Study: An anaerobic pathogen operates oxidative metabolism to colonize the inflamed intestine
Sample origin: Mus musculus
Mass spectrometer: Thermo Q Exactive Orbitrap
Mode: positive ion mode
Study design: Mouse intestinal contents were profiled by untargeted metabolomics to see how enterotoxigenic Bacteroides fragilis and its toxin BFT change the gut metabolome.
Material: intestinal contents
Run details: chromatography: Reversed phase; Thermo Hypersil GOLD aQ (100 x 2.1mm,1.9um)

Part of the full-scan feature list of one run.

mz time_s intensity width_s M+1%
389.2395 84 2.0e6 2 -
343.1613 84 1.9e6 2 -
188.0919 84 1.8e6 2 -
200.1031 84 1.7e6 4 -
286.1398 84 1.6e6 2 -
320.1453 84 1.4e6 2 -
202.1188 84 1.4e6 2 -
273.1193 84 1.4e6 2 -
196.7956 84 1.4e6 2 -
254.0772 84 1.1e6 2 -
373.1718 84 1.0e6 2 -
276.1814 84 1.0e6 2 -
190.1076 84 1.0e6 2 -
320.1089 84 1.0e6 2 -
462.1830 84 9.8e5 3 -
287.1351 84 9.6e5 2 -
245.6292 84 9.6e5 2 -
231.1395 84 9.5e5 2 -
332.1454 84 9.4e5 2 -
302.0983 84 9.3e5 3 -
227.1028 84 9.2e5 2 -
306.1297 84 9.1e5 2 -
322.0800 84 8.7e5 2 -
274.1398 84 8.6e5 2 -
262.1398 84 8.5e5 2 -
416.1412 84 8.5e5 2 -
319.1612 84 8.3e5 3 -
316.6843 84 8.3e5 2 -
435.1723 84 7.9e5 2 -
194.1032 84 7.9e5 2 -
319.1402 84 7.8e5 2 -
309.0751 84 7.7e5 2 -
326.1823 84 7.4e5 2 -
204.1345 85 6.4e6 3 11
446.1519 85 6.2e6 2 19
312.1112 85 6.2e6 2 19
231.0978 85 5.7e6 2 10
104.0530 85 4.4e6 2 -
153.0409 85 4.1e6 2 -
247.1252 85 4.0e6 2 25
345.1406 85 3.9e6 2 20
259.1290 85 3.7e6 2 13
102.1279 85 3.7e6 2 -
160.0606 85 3.5e6 2 -
256.1293 85 3.4e6 2 -
187.1079 85 3.2e6 2 -
175.1079 85 3.2e6 2 -
181.1261 85 3.2e6 3 -
140.0344 85 3.0e6 2 -
317.2185 85 2.7e6 2 -
208.0640 85 2.6e6 2 -
375.1511 85 2.4e6 2 -
347.2290 85 2.3e6 2 22
230.1137 85 2.3e6 2 -
244.0930 85 2.3e6 2 -
215.1393 85 2.1e6 2 -
388.2555 85 2.0e6 2 23
187.6237 85 2.0e6 2 -
302.1348 85 1.9e6 2 -
374.2399 85 1.9e6 2 -
291.0823 85 1.8e6 2 -
126.0550 85 1.7e6 2 -
260.1970 85 1.7e6 2 -
243.1215 85 1.7e6 2 -
362.0860 85 1.7e6 2 -
147.1130 85 1.6e6 2 -
391.1459 85 1.6e6 2 25
327.1300 85 1.5e6 2 -
256.0929 85 1.5e6 2 -
252.1708 85 1.4e6 2 -
242.1136 85 1.4e6 2 -
126.0914 85 1.3e6 2 -
186.1183 85 1.3e6 2 -
521.1730 85 1.2e6 2 -
478.1781 85 1.2e6 3 -
414.1619 85 1.2e6 2 -
404.2141 85 1.2e6 2 -
126.0663 85 1.1e6 2 -
405.1618 85 1.1e6 3 -
449.1516 85 1.1e6 3 -
450.2560 85 1.1e6 2 -
154.0976 85 1.1e6 2 -
308.1766 85 1.0e6 2 -
364.1978 85 1.0e6 2 -
163.1231 85 9.8e5 2 -
404.1601 85 9.7e5 2 -
157.1338 85 9.6e5 2 -
144.1021 85 9.6e5 5 -
244.6214 85 9.2e5 2 -
171.1129 85 9.2e5 2 -
112.0393 85 9.1e5 2 -
146.0926 85 9.1e5 2 -
286.0969 85 8.7e5 1 -
102.0551 85 8.7e5 2 -
360.1038 85 8.5e5 2 -
305.1346 85 8.3e5 4 -
288.1556 85 8.3e5 2 -
240.0980 85 8.3e5 2 -
225.6317 85 8.3e5 2 -
155.0816 85 8.3e5 2 -
222.6447 85 7.8e5 2 -
254.1136 85 7.7e5 2 -
318.1661 85 7.6e5 2 -
310.1400 85 7.6e5 2 -
245.1498 85 7.1e6 4 14
113.0345 85 7.0e6 2 -
289.1395 85 6.1e6 2 12
245.0770 85 4.5e6 2 10
315.1663 85 3.3e6 2 17
331.2340 85 2.7e6 3 18
217.1185 85 2.2e6 3 -
432.1726 85 2.0e6 2 -
318.1297 85 1.8e6 3 -
245.1134 85 1.7e6 3 -
409.1818 85 1.4e6 2 -
402.1618 85 1.2e6 2 -
348.1402 85 1.1e6 3 -
151.0580 85 1.1e6 1 -
430.1571 85 1.1e6 2 -
258.1450 85 1.0e6 2 -
636.1998 85 9.8e5 3 -
365.1920 85 9.8e5 2 -
260.1242 85 9.6e5 2 -
316.1029 85 9.2e5 3 -
192.5978 85 8.9e5 2 -
617.2410 85 8.7e5 2 -
356.1928 85 8.5e5 2 -
357.1405 85 8.4e5 2 -
238.0937 85 7.9e5 2 -
522.2044 85 7.7e5 2 -
384.1515 85 8.2e6 2 16
458.1883 85 2.7e6 2 18
359.1561 85 2.3e6 4 -
361.2446 85 1.7e6 2 -
315.1299 85 7.6e5 3 -
235.1191 86 3.9e6 2 12
258.1086 86 2.4e6 3 -
170.0813 86 2.3e6 3 -
515.2100 86 2.0e6 3 27
112.0505 86 1.5e6 2 -
283.1289 86 1.1e6 3 -
152.0568 86 7.9e5 2 -
173.1161 86 1.3e6 2 -
208.6347 86 8.6e5 3 -
300.1191 86 7.4e5 3 -
130.0500 86 4.7e6 1 -
323.1827 86 4.4e6 2 15
184.0607 86 3.1e6 1 11
158.0926 86 1.7e6 2 -
238.1551 86 1.2e6 2 14
528.2416 86 1.0e6 2 -
241.1547 87 5.4e6 17 12
268.0930 87 3.6e6 2 14
346.0911 87 4.0e6 2 12
541.2731 87 2.5e6 2 24
245.1372 87 9.2e5 2 23
188.1212 87 8.7e5 3 -
186.1239 87 8.6e5 2 -
309.1669 87 8.1e5 2 -
272.1374 87 7.9e5 2 -
130.0500 87 7.4e6 2 6
131.0638 87 2.0e6 3 -
365.1820 87 1.6e6 3 20
560.2312 87 1.2e6 3 27
277.1031 87 1.1e6 3 14
136.0619 87 9.3e5 2 -
188.1157 88 4.5e6 2 19
375.2238 88 2.0e6 3 21
291.1550 88 1.6e6 3 13
285.1016 88 1.2e6 2 -
386.1306 88 8.8e5 2 14
219.1341 88 4.3e6 2 10
317.2183 88 3.3e6 2 15
148.0969 88 2.3e6 2 5
334.1132 88 1.9e6 5 -
341.1456 88 1.9e6 3 15
428.1413 88 1.4e6 2 -
324.1302 88 1.1e6 2 -
259.1401 88 9.8e5 2 10
180.1238 88 3.2e6 2 14
359.2400 88 2.7e6 2 16
346.1245 88 1.6e6 6 -
362.0859 88 1.3e6 2 11
320.1452 88 1.0e6 3 -
110.0600 89 3.2e6 2 6
180.1364 89 1.9e6 3 21
362.1556 89 1.0e6 3 -
400.1463 89 7.7e5 3 -
289.1506 89 3.3e6 2 11
294.1812 89 2.2e6 3 16
147.5943 89 1.7e6 2 -
195.1235 89 9.9e5 2 21
192.5977 89 1.1e6 2 15
374.1193 89 3.1e6 4 16
371.1448 89 2.0e6 2 20
389.2393 89 1.0e6 2 23
363.1546 89 9.6e5 2 23
555.1934 89 8.1e5 2 29
190.0711 90 3.7e6 3 8
123.0440 90 3.2e6 3 8
